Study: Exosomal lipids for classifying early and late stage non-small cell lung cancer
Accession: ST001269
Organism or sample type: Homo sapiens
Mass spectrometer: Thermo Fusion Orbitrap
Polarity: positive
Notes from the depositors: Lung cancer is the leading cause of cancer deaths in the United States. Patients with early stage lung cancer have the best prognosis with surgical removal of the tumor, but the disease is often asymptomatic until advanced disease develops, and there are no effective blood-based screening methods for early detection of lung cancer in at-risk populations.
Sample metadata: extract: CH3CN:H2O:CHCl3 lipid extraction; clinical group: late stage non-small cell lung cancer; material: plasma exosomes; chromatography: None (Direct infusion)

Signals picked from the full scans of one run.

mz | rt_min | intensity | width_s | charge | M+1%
757.638 | 0.96 | 4.9e4 | 32 | - | -
341.397 | 1.05 | 5.4e4 | 38 | - | -
658.613 | 1.05 | 5.0e4 | 43 | - | -
661.574 | 1.05 | 4.8e4 | 27 | - | -
786.601 | 1.58 | 1.1e6 | 43 | - | -
852.802 | 1.58 | 2.7e5 | 65 | - | -
283.175 | 1.58 | 2.7e5 | 32 | - | -
272.258 | 1.58 | 2.6e5 | 38 | - | -
468.441 | 1.58 | 1.0e5 | 65 | - | -
299.162 | 1.58 | 9.5e4 | 32 | - | -
302.269 | 1.58 | 9.2e4 | 38 | - | -
767.768 | 1.58 | 8.0e4 | 38 | - | -
280.097 | 1.58 | 7.2e4 | 65 | - | -
847.758 | 1.58 | 6.5e4 | 48 | - | -
518.317 | 1.67 | 9.3e4 | 27 | - | -
1211.240 | 1.67 | 7.8e4 | 43 | - | -
726.697 | 1.67 | 7.3e4 | 27 | - | -
161.096 | 1.76 | 2.5e5 | 54 | - | -
336.326 | 1.76 | 2.5e5 | 27 | - | -
583.470 | 1.76 | 2.4e5 | 27 | 1 | 43
426.311 | 1.76 | 1.4e5 | 22 | - | -
569.454 | 1.76 | 1.2e5 | 32 | - | -
1211.246 | 1.76 | 1.1e5 | 32 | - | -
203.143 | 1.76 | 1.0e5 | 38 | - | -
376.298 | 1.76 | 9.6e4 | 27 | - | -
386.238 | 1.76 | 9.3e4 | 27 | - | -
219.174 | 1.85 | 4.7e6 | 38 | 1 | 16
195.102 | 1.85 | 3.4e6 | 32 | 1 | 9
288.290 | 1.85 | 3.3e6 | 38 | 1 | 18
193.122 | 1.85 | 3.3e6 | 32 | - | -
388.254 | 1.85 | 2.4e6 | 32 | 1 | 14
432.280 | 1.85 | 2.2e6 | 32 | 1 | 19
244.263 | 1.85 | 2.2e6 | 38 | 1 | 16
476.307 | 1.85 | 1.7e6 | 32 | 1 | 21
344.228 | 1.85 | 1.5e6 | 32 | 1 | 15
529.462 | 1.85 | 1.5e6 | 27 | 1 | 36
316.321 | 1.85 | 1.1e6 | 38 | 1 | 17
520.333 | 1.85 | 1.1e6 | 32 | 1 | 23
548.504 | 1.85 | 9.1e5 | 44 | 1 | 32
300.202 | 1.85 | 8.5e5 | 32 | - | -
272.295 | 1.85 | 8.5e5 | 38 | 1 | 13
564.359 | 1.85 | 6.9e5 | 32 | 1 | 23
239.149 | 1.85 | 6.1e5 | 38 | - | -
327.201 | 1.85 | 5.7e5 | 32 | - | -
179.107 | 1.85 | 5.4e5 | 27 | - | -
516.302 | 1.85 | 5.0e5 | 27 | 1 | 25
560.328 | 1.85 | 5.0e5 | 27 | 1 | 23
371.228 | 1.85 | 4.5e5 | 32 | - | -
195.123 | 1.85 | 4.4e5 | 32 | - | -
578.514 | 1.85 | 4.3e5 | 27 | 1 | 45
472.275 | 1.85 | 4.2e5 | 32 | - | -
256.175 | 1.85 | 3.9e5 | 38 | - | -
217.159 | 1.85 | 3.8e5 | 27 | - | -
604.354 | 1.85 | 3.7e5 | 32 | 1 | 25
404.329 | 1.85 | 3.5e5 | 27 | - | -
304.285 | 1.85 | 3.4e5 | 32 | - | -
608.385 | 1.85 | 2.9e5 | 27 | - | -
277.216 | 1.85 | 2.8e5 | 27 | - | -
648.380 | 1.85 | 2.8e5 | 27 | - | -
428.249 | 1.85 | 2.7e5 | 32 | - | -
271.154 | 1.85 | 2.6e5 | 27 | - | -
473.399 | 1.85 | 2.6e5 | 27 | - | -
225.112 | 1.85 | 2.5e5 | 32 | - | -
692.480 | 1.85 | 2.5e5 | 32 | 1 | 33
736.543 | 1.85 | 2.3e5 | 27 | - | -
333.204 | 1.85 | 2.3e5 | 32 | - | -
331.224 | 1.85 | 2.2e5 | 32 | - | -
265.180 | 1.85 | 2.0e5 | 27 | - | -
271.274 | 1.85 | 1.8e5 | 32 | - | -
258.279 | 1.85 | 1.8e5 | 60 | - | -
228.269 | 1.85 | 1.7e5 | 43 | - | -
564.499 | 1.85 | 1.7e5 | 27 | - | -
299.185 | 1.85 | 1.6e5 | 38 | - | -
300.290 | 1.85 | 1.6e5 | 38 | - | -
269.138 | 1.85 | 1.5e5 | 38 | - | -
303.193 | 1.85 | 1.5e5 | 32 | - | -
284.295 | 1.85 | 1.5e5 | 27 | - | -
415.254 | 1.85 | 1.5e5 | 32 | - | -
384.223 | 1.85 | 1.5e5 | 32 | - | -
582.465 | 1.85 | 1.5e5 | 22 | - | -
332.316 | 1.85 | 1.4e5 | 32 | - | -
349.178 | 1.85 | 1.4e5 | 38 | - | -
694.496 | 1.85 | 1.4e5 | 32 | - | -
281.211 | 1.85 | 1.4e5 | 27 | - | -
291.195 | 1.85 | 1.4e5 | 27 | - | -
606.546 | 1.85 | 1.4e5 | 27 | - | -
692.407 | 1.85 | 1.3e5 | 32 | - | -
474.291 | 1.85 | 1.3e5 | 32 | - | -
256.263 | 1.85 | 1.2e5 | 27 | - | -
285.170 | 1.85 | 1.2e5 | 32 | - | -
275.162 | 1.85 | 1.1e5 | 48 | - | -
253.143 | 1.85 | 1.1e5 | 32 | - | -
217.084 | 1.85 | 1.0e5 | 27 | - | -
263.164 | 1.85 | 1.0e5 | 27 | - | -
186.222 | 1.85 | 1.0e5 | 32 | - | -
406.326 | 1.85 | 9.4e4 | 22 | - | -
268.263 | 1.85 | 9.0e4 | 43 | - | -
367.196 | 1.85 | 9.0e4 | 22 | - | -
203.107 | 1.85 | 8.3e4 | 22 | - | -
658.525 | 1.85 | 7.9e4 | 65 | - | -
608.473 | 1.85 | 7.3e4 | 32 | - | -
726.725 | 1.85 | 6.9e4 | 54 | - | -
205.092 | 2.13 | 1.6e3 | 23 | - | -
202.075 | 2.13 | 9.0e2 | 23 | - | -
201.077 | 2.13 | 3.0e2 | 23 | - | -
202.080 | 2.23 | 1.9e3 | 23 | - | -
205.101 | 2.23 | 1.8e3 | 23 | - | -
219.080 | 2.23 | 5.2e2 | 23 | - | -
215.073 | 2.33 | 1.7e3 | 23 | - | -
214.065 | 2.33 | 1.1e3 | 23 | - | -
201.082 | 2.33 | 2.5e2 | 23 | - | -
647.459 | 2.71 | 1.1e6 | 71 | 1 | 40
685.415 | 2.71 | 1.9e5 | 49 | 1 | 45
902.817 | 2.71 | 1.7e5 | 22 | - | -
852.800 | 2.71 | 9.2e4 | 22 | - | -
669.441 | 2.71 | 5.8e4 | 27 | - | -
629.591 | 2.71 | 3.7e4 | 27 | - | -
546.831 | 2.80 | 7.5e4 | 49 | - | -
550.511 | 2.80 | 7.3e4 | 135 | - | -
572.845 | 2.80 | 7.0e4 | 49 | - | -
217.107 | 2.80 | 5.8e4 | 48 | - | -
614.819 | 2.80 | 5.7e4 | 49 | - | -
1211.489 | 2.80 | 5.7e4 | 33 | - | -
502.316 | 2.80 | 4.3e4 | 38 | - | -
709.136 | 2.80 | 4.2e4 | 43 | - | -
829.726 | 2.80 | 3.7e4 | 38 | - | -
569.433 | 2.89 | 1.3e5 | 124 | - | -
554.463 | 2.89 | 7.9e4 | 146 | - | -
475.415 | 2.89 | 6.9e4 | 119 | - | -
822.482 | 2.89 | 6.6e4 | 76 | - | -
715.658 | 2.89 | 6.1e4 | 97 | - | -
299.314 | 2.89 | 5.8e4 | 86 | - | -
593.598 | 2.89 | 5.4e4 | 87 | - | -
268.191 | 2.89 | 5.3e4 | 291 | - | -
731.606 | 2.89 | 4.8e4 | 38 | - | -
465.143 | 2.89 | 4.8e4 | 43 | - | -
522.356 | 2.89 | 4.5e4 | 22 | - | -
612.593 | 2.89 | 4.2e4 | 33 | - | -
686.200 | 2.89 | 4.2e4 | 33 | - | -
688.630 | 2.89 | 4.1e4 | 60 | - | -
897.731 | 2.89 | 4.1e4 | 38 | - | -
895.715 | 2.89 | 4.1e4 | 49 | - | -
627.612 | 2.89 | 4.0e4 | 44 | - | -
698.255 | 2.89 | 3.7e4 | 38 | - | -
461.258 | 2.89 | 3.6e4 | 43 | - | -
442.290 | 2.89 | 3.3e4 | 27 | - | -
504.858 | 2.98 | 7.2e4 | 43 | - | -
490.869 | 2.98 | 6.4e4 | 49 | - | -
492.884 | 2.98 | 5.9e4 | 43 | - | -
628.859 | 2.98 | 5.9e4 | 43 | - | -
422.882 | 2.98 | 5.3e4 | 43 | - | -
682.806 | 2.98 | 5.2e4 | 49 | - | -
436.870 | 2.98 | 5.2e4 | 43 | - | -
499.905 | 2.98 | 4.8e4 | 32 | - | -
640.833 | 2.98 | 4.6e4 | 43 | - | -
828.809 | 2.98 | 4.4e4 | 44 | - | -
329.243 | 2.98 | 4.3e4 | 43 | - | -
781.555 | 3.07 | 6.6e4 | 184 | - | -
465.218 | 3.07 | 6.1e4 | 43 | - | -
785.653 | 3.07 | 5.0e4 | 81 | - | -
447.904 | 3.07 | 4.4e4 | 32 | - | -
839.789 | 3.07 | 4.4e4 | 38 | - | -
505.174 | 3.07 | 4.3e4 | 38 | - | -
669.180 | 3.07 | 4.1e4 | 32 | - | -
829.696 | 3.07 | 3.9e4 | 44 | - | -
257.247 | 3.07 | 3.6e4 | 43 | - | -
904.833 | 3.16 | 1.0e5 | 49 | - | -
1058.919 | 3.16 | 8.8e4 | 75 | - | -
404.329 | 3.16 | 6.5e4 | 54 | - | -
522.597 | 3.16 | 5.8e4 | 442 | - | -
558.509 | 3.16 | 5.6e4 | 281 | - | -
694.832 | 3.16 | 5.2e4 | 38 | - | -
379.282 | 3.16 | 4.0e4 | 49 | - | -
670.639 | 3.25 | 6.6e4 | 162 | - | -
880.833 | 3.25 | 6.1e4 | 146 | - | -
547.404 | 3.25 | 5.9e4 | 135 | - | -
876.793 | 3.25 | 5.8e4 | 253 | - | -
674.557 | 3.25 | 5.5e4 | 92 | - | -
916.709 | 3.25 | 5.2e4 | 130 | - | -
754.692 | 3.25 | 4.7e4 | 49 | - | -
870.755 | 3.25 | 4.7e4 | 48 | - | -
601.560 | 3.25 | 4.6e4 | 65 | - | -
611.501 | 3.34 | 5.4e4 | 210 | - | -
550.218 | 3.34 | 5.1e4 | 232 | - | -
1057.916 | 3.43 | 1.3e5 | 113 | - | -
786.592 | 3.43 | 7.8e4 | 59 | - | -
811.669 | 3.43 | 6.2e4 | 87 | - | -
604.566 | 3.43 | 6.0e4 | 124 | - | -
814.677 | 3.43 | 5.6e4 | 329 | - | -
328.357 | 3.43 | 5.1e4 | 81 | - | -
551.444 | 3.43 | 5.0e4 | 38 | - | -
498.804 | 3.43 | 4.8e4 | 119 | - | -
885.758 | 3.43 | 4.6e4 | 124 | - | -
359.204 | 3.43 | 4.5e4 | 124 | - | -
772.585 | 3.43 | 4.5e4 | 27 | - | -
835.604 | 3.43 | 4.4e4 | 114 | - | -
692.625 | 3.43 | 4.4e4 | 97 | - | -
702.588 | 3.43 | 4.4e4 | 54 | - | -
298.274 | 3.43 | 4.4e4 | 86 | - | -
689.563 | 3.43 | 3.9e4 | 43 | - | -
548.504 | 3.52 | 1.1e6 | 135 | 1 | 39
786.601 | 3.52 | 1.1e6 | 81 | - | -
876.802 | 3.52 | 4.4e5 | 286 | - | -
902.817 | 3.52 | 2.1e5 | 269 | - | -
553.459 | 3.52 | 1.9e5 | 135 | - | -
579.518 | 3.52 | 1.4e5 | 199 | - | -
904.833 | 3.52 | 1.2e5 | 189 | - | -
852.801 | 3.52 | 1.1e5 | 156 | - | -
606.546 | 3.52 | 1.0e5 | 183 | - | -
284.295 | 3.52 | 7.3e4 | 210 | - | -
794.606 | 3.52 | 5.8e4 | 92 | - | -
631.564 | 3.52 | 5.7e4 | 103 | - | -
563.467 | 3.52 | 5.2e4 | 178 | - | -
188.128 | 3.52 | 5.0e4 | 113 | - | -
768.590 | 3.52 | 4.8e4 | 103 | - | -
814.688 | 3.52 | 4.8e4 | 71 | - | -
853.726 | 3.52 | 4.6e4 | 81 | - | -
540.330 | 3.52 | 4.4e4 | 38 | - | -
522.356 | 3.52 | 4.4e4 | 43 | - | -
312.290 | 3.52 | 4.2e4 | 32 | - | -
612.181 | 3.52 | 4.1e4 | 38 | - | -
200.201 | 3.52 | 4.1e4 | 70 | - | -
288.290 | 3.61 | 2.5e6 | 145 | - | -
271.282 | 3.61 | 2.2e5 | 286 | - | -
570.436 | 3.61 | 5.6e4 | 76 | - | -
739.737 | 3.61 | 5.4e4 | 211 | - | -
566.570 | 3.61 | 5.1e4 | 87 | - | -
660.598 | 3.61 | 5.0e4 | 81 | - | -
767.535 | 3.61 | 4.7e4 | 65 | - | -
416.228 | 3.61 | 4.4e4 | 124 | - | -
836.616 | 3.61 | 4.4e4 | 103 | - | -
522.452 | 3.61 | 4.2e4 | 145 | - | -
540.535 | 3.61 | 4.2e4 | 38 | - | -
393.298 | 3.70 | 5.2e4 | 102 | - | -
739.650 | 3.70 | 4.0e4 | 119 | - | -
607.549 | 3.97 | 5.9e4 | 54 | - | -
210.170 | 3.97 | 5.1e4 | 151 | - | -
560.872 | 4.06 | 8.4e4 | 254 | - | -
356.069 | 4.06 | 4.8e4 | 156 | - | -
615.575 | 4.06 | 4.1e4 | 65 | - | -
333.204 | 4.15 | 7.4e4 | 285 | - | -
372.347 | 4.15 | 5.0e4 | 200 | - | -
828.810 | 4.15 | 4.6e4 | 92 | - | -
839.789 | 4.15 | 3.6e4 | 27 | - | -
202.078 | 4.24 | 3.7e6 | 184 | - | -
585.428 | 4.24 | 5.2e4 | 232 | - | -
814.688 | 4.24 | 5.1e4 | 92 | - | -
627.612 | 4.24 | 4.7e4 | 156 | - | -
855.741 | 4.24 | 4.7e4 | 184 | - | -
489.394 | 4.24 | 4.6e4 | 97 | - | -
767.535 | 4.24 | 4.6e4 | 38 | - | -
281.175 | 4.24 | 4.1e4 | 75 | - | -
829.726 | 4.24 | 4.0e4 | 65 | - | -
1210.736 | 4.33 | 9.2e4 | 48 | - | -
533.457 | 4.33 | 6.6e4 | 259 | - | -
267.195 | 4.33 | 4.7e4 | 221 | - | -
540.330 | 4.33 | 4.4e4 | 81 | - | -
502.316 | 4.33 | 4.1e4 | 38 | - | -
282.191 | 4.33 | 4.0e4 | 75 | - | -
686.200 | 4.33 | 4.0e4 | 54 | - | -
670.639 | 4.42 | 6.4e4 | 194 | - | -
294.240 | 4.42 | 5.3e4 | 38 | - | -
626.844 | 4.51 | 7.6e4 | 254 | - | -
546.831 | 4.51 | 5.8e4 | 162 | - | -
614.818 | 4.51 | 5.6e4 | 178 | - | -
436.870 | 4.51 | 5.2e4 | 86 | - | -
682.806 | 4.51 | 4.5e4 | 102 | - | -
369.199 | 4.51 | 3.9e4 | 81 | - | -
566.570 | 4.60 | 3.9e4 | 22 | - | -
173.449 | 4.69 | 1.5e5 | 75 | - | -
567.892 | 4.69 | 5.7e4 | 92 | - | -
640.833 | 4.69 | 5.6e4 | 86 | - | -
551.443 | 4.69 | 5.6e4 | 38 | - | -
505.174 | 4.69 | 4.8e4 | 59 | - | -
794.606 | 4.69 | 4.2e4 | 27 | - | -
628.859 | 4.78 | 6.0e4 | 92 | - | -
515.891 | 4.78 | 5.3e4 | 135 | - | -
288.922 | 4.78 | 4.8e4 | 65 | - | -
424.897 | 4.96 | 6.4e4 | 178 | - | -
694.832 | 4.96 | 6.4e4 | 92 | - | -
709.136 | 4.96 | 6.1e4 | 172 | - | -
528.912 | 4.96 | 5.8e4 | 119 | - | -
583.879 | 4.96 | 5.8e4 | 43 | - | -
651.866 | 4.96 | 5.4e4 | 48 | - | -
460.924 | 4.96 | 5.1e4 | 135 | - | -
601.192 | 4.96 | 4.9e4 | 43 | - | -
204.084 | 4.96 | 4.8e4 | 70 | - | -
447.904 | 4.96 | 4.0e4 | 43 | - | -
836.616 | 5.13 | 4.1e4 | 38 | - | -
367.196 | 5.31 | 5.0e4 | 81 | - | -
547.404 | 5.31 | 4.9e4 | 86 | - | -
731.606 | 5.31 | 4.3e4 | 43 | - | -
359.204 | 5.31 | 4.0e4 | 43 | - | -
881.836 | 5.31 | 3.8e4 | 54 | - | -
291.195 | 5.40 | 1.2e5 | 302 | - | -
810.557 | 5.40 | 6.2e4 | 189 | - | -
605.357 | 5.40 | 6.1e4 | 382 | - | -
606.370 | 5.40 | 5.9e4 | 124 | - | -
223.096 | 5.40 | 5.8e4 | 151 | - | -
692.480 | 5.40 | 5.4e4 | 178 | - | -
584.357 | 5.40 | 5.3e4 | 97 | - | -
944.740 | 5.40 | 5.2e4 | 59 | - | -
670.510 | 5.40 | 4.9e4 | 59 | - | -
740.552 | 5.40 | 4.8e4 | 97 | - | -
299.306 | 5.40 | 4.7e4 | 48 | - | -
566.570 | 5.40 | 4.7e4 | 27 | - | -
610.489 | 5.40 | 4.6e4 | 27 | - | -
566.463 | 5.40 | 4.3e4 | 43 | - | -
593.598 | 5.40 | 4.1e4 | 124 | - | -
653.503 | 5.40 | 4.1e4 | 38 | - | -
294.240 | 5.40 | 4.0e4 | 27 | - | -
692.625 | 5.40 | 3.9e4 | 59 | - | -
498.804 | 5.40 | 3.9e4 | 43 | - | -
259.282 | 5.49 | 6.4e4 | 210 | - | -
188.128 | 5.49 | 5.0e4 | 48 | - | -
285.170 | 5.49 | 4.7e4 | 194 | - | -
227.164 | 5.49 | 4.5e4 | 205 | - | -
885.758 | 5.49 | 4.3e4 | 48 | - | -
640.833 | 5.76 | 5.0e4 | 22 | - | -
689.563 | 5.76 | 5.0e4 | 48 | - | -
436.870 | 5.85 | 5.8e4 | 65 | - | -
368.883 | 5.85 | 3.5e4 | 38 | - | -
447.904 | 6.03 | 3.5e4 | 43 | - | -
356.069 | 6.21 | 5.3e4 | 54 | - | -
573.161 | 6.30 | 6.6e4 | 242 | - | -
628.859 | 6.30 | 6.3e4 | 70 | - | -
422.882 | 6.30 | 5.8e4 | 221 | - | -
596.899 | 6.30 | 5.1e4 | 65 | - | -
288.922 | 6.30 | 4.9e4 | 65 | - | -
431.917 | 6.30 | 4.5e4 | 48 | - | -
669.180 | 6.30 | 4.2e4 | 92 | - | -
173.449 | 6.48 | 1.4e5 | 65 | - | -
301.211 | 6.48 | 6.5e4 | 237 | - | -
899.774 | 6.48 | 6.0e4 | 297 | - | -
228.232 | 6.48 | 5.6e4 | 70 | - | -
823.758 | 6.48 | 5.5e4 | 226 | - | -
674.672 | 6.48 | 5.4e4 | 108 | - | -
760.218 | 6.48 | 4.5e4 | 22 | - | -
641.606 | 6.48 | 4.2e4 | 113 | - | -
372.347 | 6.57 | 4.1e4 | 59 | - | -
321.315 | 6.66 | 5.7e4 | 70 | - | -
310.201 | 6.66 | 5.5e4 | 399 | - | -
204.084 | 6.66 | 4.6e4 | 59 | - | -
195.138 | 6.66 | 4.0e4 | 59 | - | -
299.306 | 6.75 | 5.0e4 | 81 | - | -
610.489 | 6.75 | 4.6e4 | 59 | - | -
496.304 | 6.75 | 4.2e4 | 32 | - | -
870.755 | 6.75 | 3.8e4 | 59 | - | -
670.641 | 6.84 | 7.2e4 | 86 | - | -
561.331 | 6.84 | 6.8e4 | 366 | - | -
229.272 | 6.84 | 5.9e4 | 334 | - | -
524.371 | 6.84 | 5.7e4 | 97 | - | -
674.557 | 6.84 | 5.4e4 | 167 | - | -
551.444 | 6.84 | 5.1e4 | 178 | - | -
550.511 | 6.84 | 4.9e4 | 70 | - | -
783.727 | 6.84 | 4.9e4 | 205 | - | -
627.612 | 6.84 | 4.5e4 | 59 | - | -
1196.824 | 6.84 | 4.5e4 | 38 | - | -
393.297 | 6.84 | 4.4e4 | 129 | - | -
772.585 | 6.93 | 5.6e4 | 86 | - | -
660.598 | 7.02 | 4.8e4 | 215 | - | -
356.069 | 7.02 | 4.7e4 | 32 | - | -
852.802 | 7.11 | 1.1e5 | 162 | - | -
567.892 | 7.11 | 5.6e4 | 108 | - | -
692.634 | 7.11 | 5.2e4 | 167 | - | -
424.897 | 7.29 | 4.5e4 | 86 | - | -
473.279 | 7.38 | 4.6e4 | 178 | - | -
729.673 | 7.47 | 5.6e4 | 378 | - | -
282.191 | 7.47 | 5.6e4 | 75 | - | -
601.560 | 7.56 | 5.7e4 | 296 | - | -
649.384 | 7.56 | 5.3e4 | 221 | - | -
275.162 | 7.56 | 5.0e4 | 38 | - | -
223.096 | 7.56 | 5.0e4 | 108 | - | -
284.295 | 7.56 | 4.8e4 | 178 | - | -
315.309 | 7.56 | 4.5e4 | 113 | - | -
722.681 | 7.56 | 4.4e4 | 32 | - | -
240.152 | 7.56 | 4.4e4 | 59 | - | -
207.138 | 7.56 | 4.3e4 | 102 | - | -
786.601 | 7.65 | 1.0e6 | 215 | - | -
876.802 | 7.65 | 4.5e5 | 92 | - | -
850.786 | 7.65 | 2.3e5 | 377 | - | -
904.833 | 7.65 | 1.2e5 | 81 | - | -
328.205 | 7.65 | 6.6e4 | 221 | - | -
357.215 | 7.65 | 6.1e4 | 329 | - | -
609.477 | 7.65 | 5.6e4 | 275 | - | -
593.598 | 7.65 | 5.5e4 | 59 | - | -
565.502 | 7.65 | 5.4e4 | 59 | - | -
785.653 | 7.65 | 5.4e4 | 102 | - | -
692.480 | 7.65 | 5.4e4 | 124 | - | -
692.625 | 7.65 | 5.3e4 | 108 | - | -
594.509 | 7.65 | 5.0e4 | 108 | - | -
1058.919 | 7.65 | 4.9e4 | 113 | - | -
885.758 | 7.65 | 4.9e4 | 32 | - | -
670.510 | 7.65 | 4.8e4 | 48 | - | -
416.228 | 7.65 | 4.7e4 | 54 | - | -
299.314 | 7.65 | 4.7e4 | 65 | - | -
547.404 | 7.65 | 4.6e4 | 156 | - | -
367.196 | 7.65 | 4.4e4 | 92 | - | -
563.467 | 7.65 | 4.3e4 | 43 | - | -
359.204 | 7.65 | 4.3e4 | 48 | - | -
